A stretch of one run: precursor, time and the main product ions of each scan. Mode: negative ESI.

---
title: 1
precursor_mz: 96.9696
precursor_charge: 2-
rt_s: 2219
m_z: [78.959,96.970]
abundance: [100,21]

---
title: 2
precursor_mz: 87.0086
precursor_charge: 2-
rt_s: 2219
m_z: [54.749,55.123,55.817,57.639,65.383,68.115,70.957,80.092,87.009,90.161]
abundance: [10,10,10,11,11,11,13,11,100,12]

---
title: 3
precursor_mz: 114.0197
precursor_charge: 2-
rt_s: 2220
m_z: [52.019,52.959,54.470,54.539,63.514,65.939,72.009,72.993,76.011,76.151,77.491,79.395,87.729,93.224,96.009,114.020]
abundance: [4,4,4,4,4,5,13,21,5,4,4,5,4,5,100,32]

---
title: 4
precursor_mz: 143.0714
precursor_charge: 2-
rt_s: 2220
m_z: [50.125,56.089,57.034,59.013,73.029,83.050,87.008,90.276,91.180,97.066,99.045,99.082,125.061,132.597,143.072]
abundance: [5,5,13,38,8,27,9,5,6,25,14,42,31,6,100]

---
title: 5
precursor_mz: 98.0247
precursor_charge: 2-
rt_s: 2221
m_z: [51.273,52.655,53.877,75.324,78.536,79.749,91.309,91.634,92.242,95.044,98.025,100.010,106.285,107.546,116.107]
abundance: [1,1,1,1,1,1,1,1,1,1,100,1,1,1,1]

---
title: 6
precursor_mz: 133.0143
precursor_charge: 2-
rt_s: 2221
m_z: [59.013,71.013,72.993,89.024,115.004,133.014]
abundance: [3,36,10,8,100,42]

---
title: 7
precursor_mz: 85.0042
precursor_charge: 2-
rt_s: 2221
m_z: [53.267,55.438,57.993,68.643,71.139,81.058,85.004,91.633,97.086]
abundance: [2,1,9,1,2,2,100,2,2]

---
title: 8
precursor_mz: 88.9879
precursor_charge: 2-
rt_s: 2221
m_z: [59.013,60.993,66.904,71.013,88.988,96.557,102.932]
abundance: [100,46,4,8,29,4,4]

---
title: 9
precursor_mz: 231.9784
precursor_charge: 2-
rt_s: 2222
m_z: [59.013,96.916,176.605,187.989,215.049]
abundance: [100,2,2,11,2]

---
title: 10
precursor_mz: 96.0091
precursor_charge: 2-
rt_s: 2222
m_z: [52.019,54.458,61.419,68.375,71.665,72.239,77.969,78.330,79.401,93.605,96.009,109.621,113.332]
abundance: [24,6,5,4,4,5,25,6,6,5,100,5,5]

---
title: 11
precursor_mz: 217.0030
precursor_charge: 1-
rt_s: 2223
m_z: [59.013,174.993,217.003]
abundance: [100,44,8]

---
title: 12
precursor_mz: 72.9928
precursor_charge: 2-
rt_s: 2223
m_z: [55.835,58.407,58.644,61.811,62.283,63.162,67.554,68.651,72.993,84.455,85.420]
abundance: [1,1,1,1,1,1,1,1,100,1,1]

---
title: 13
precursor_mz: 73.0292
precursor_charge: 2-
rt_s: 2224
m_z: [57.242,61.056,64.884,65.422,68.217,70.189,73.029,85.756,87.311]
abundance: [1,1,1,1,1,1,100,1,1]

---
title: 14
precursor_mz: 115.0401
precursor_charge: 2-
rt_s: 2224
m_z: [59.013,71.013,71.050,72.147,73.040,75.009,81.848,85.494,91.633,92.571,97.030,102.069,103.675,109.075,115.040,128.654]
abundance: [17,11,100,2,3,3,2,2,9,2,12,2,2,2,56,2]

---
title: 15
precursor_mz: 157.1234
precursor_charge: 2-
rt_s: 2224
m_z: [54.908,59.013,70.031,71.669,75.008,83.014,91.634,92.429,94.071,95.050,97.066,98.032,99.438,102.559,106.956,113.061,113.097,114.989,119.231,134.231,136.197,139.077,157.123,158.961]
abundance: [1,4,1,1,8,2,1,1,2,2,8,2,1,2,2,4,7,3,2,2,2,7,100,2]

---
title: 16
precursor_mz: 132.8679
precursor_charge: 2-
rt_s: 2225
m_z: [59.013,71.013,72.993,89.024,115.004,132.868]
abundance: [3,44,10,9,100,54]

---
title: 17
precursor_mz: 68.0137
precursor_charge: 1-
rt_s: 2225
m_z: [50.003,65.998,68.014]
abundance: [52,1,100]

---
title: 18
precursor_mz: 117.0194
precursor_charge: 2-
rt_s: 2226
m_z: [59.013,73.029,99.009,117.019]
abundance: [2,100,10,25]

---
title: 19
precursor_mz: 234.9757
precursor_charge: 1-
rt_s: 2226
m_z: [59.013,131.973,175.963]
abundance: [100,9,7]

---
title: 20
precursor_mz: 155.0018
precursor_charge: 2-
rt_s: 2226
m_z: [54.374,58.249,59.013,61.654,63.652,70.247,70.267,72.993,75.837,78.959,84.633,91.183,95.050,95.313,96.344,101.723,111.045,111.082,113.061,117.680,120.342,121.437,125.255,158.277,172.958]
abundance: [39,36,100,37,44,45,38,47,40,41,46,39,53,43,47,39,46,58,60,45,42,44,45,50,56]

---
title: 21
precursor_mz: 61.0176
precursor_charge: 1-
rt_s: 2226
m_z: [60.988,60.993,61.018]
abundance: [8,4,100]

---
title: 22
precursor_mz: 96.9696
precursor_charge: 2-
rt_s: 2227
m_z: [78.959,96.970]
abundance: [100,19]

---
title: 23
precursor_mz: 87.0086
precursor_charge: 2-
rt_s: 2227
m_z: [50.511,53.497,53.552,55.622,57.113,57.333,62.145,64.713,75.501,83.660,87.009,88.909,90.004,91.627,91.634,94.799]
abundance: [13,13,12,13,13,12,14,12,12,15,100,15,14,14,17,16]

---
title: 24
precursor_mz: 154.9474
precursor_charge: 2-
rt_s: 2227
m_z: [54.971,56.950,59.013,61.045,61.460,65.799,67.639,68.525,70.629,70.989,72.993,76.754,83.306,91.633,98.906,101.649,111.081,113.061,144.542,151.660,154.948,172.958]
abundance: [1,1,8,2,1,2,2,1,2,2,2,2,2,2,2,2,2,2,2,2,100,3]

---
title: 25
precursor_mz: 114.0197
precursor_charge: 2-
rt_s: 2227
m_z: [51.908,52.019,55.496,57.205,57.995,61.021,63.027,65.148,72.009,72.993,73.044,96.009,114.020]
abundance: [4,8,4,4,4,4,4,5,8,34,4,100,33]

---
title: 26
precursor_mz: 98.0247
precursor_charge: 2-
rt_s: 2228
m_z: [51.042,55.037,55.099,56.756,57.540,57.766,59.124,60.811,61.121,64.306,64.489,65.157,65.224,66.244,71.039,77.606,80.969,88.464,90.363,93.764,98.025,116.239]
abundance: [1,1,1,1,1,1,1,1,1,1,1,1,1,1,1,1,1,1,1,1,100,1]

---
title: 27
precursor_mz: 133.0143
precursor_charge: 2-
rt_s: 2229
m_z: [71.013,72.993,89.024,115.004,133.014]
abundance: [46,10,8,100,44]

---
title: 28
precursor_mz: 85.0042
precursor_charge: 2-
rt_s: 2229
m_z: [53.811,56.263,57.993,62.122,65.248,66.317,85.004,89.083,94.564]
abundance: [1,1,8,1,1,2,100,1,1]

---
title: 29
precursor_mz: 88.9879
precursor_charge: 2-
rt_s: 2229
m_z: [52.298,52.399,53.224,57.395,57.926,58.765,59.013,60.993,61.992,63.744,67.046,68.062,73.192,82.069,84.468,88.988,92.247,94.128,96.649,101.177]
abundance: [4,3,4,4,4,4,100,65,4,4,5,4,5,5,4,39,5,5,4,5]

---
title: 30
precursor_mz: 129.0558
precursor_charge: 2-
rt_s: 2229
m_z: [53.908,57.034,57.380,59.013,68.802,73.029,83.050,84.241,85.029,85.066,85.877,94.079,95.682,100.597,101.285,104.505,111.045,116.034,126.875,129.056]
abundance: [3,26,2,41,3,3,8,3,37,23,3,3,4,3,3,3,21,3,3,100]

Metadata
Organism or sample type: Mus musculus
Acquired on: Thermo Exactive Plus Orbitrap
This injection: genotype: wild type; treatment: LPS; material: bone marrow-derived macrophages; time: 9 h; method: HILIC, negative mode; chromatography: HILIC; XBridge BEH Amide (150 x 2.1mm, 2.5um)
Project: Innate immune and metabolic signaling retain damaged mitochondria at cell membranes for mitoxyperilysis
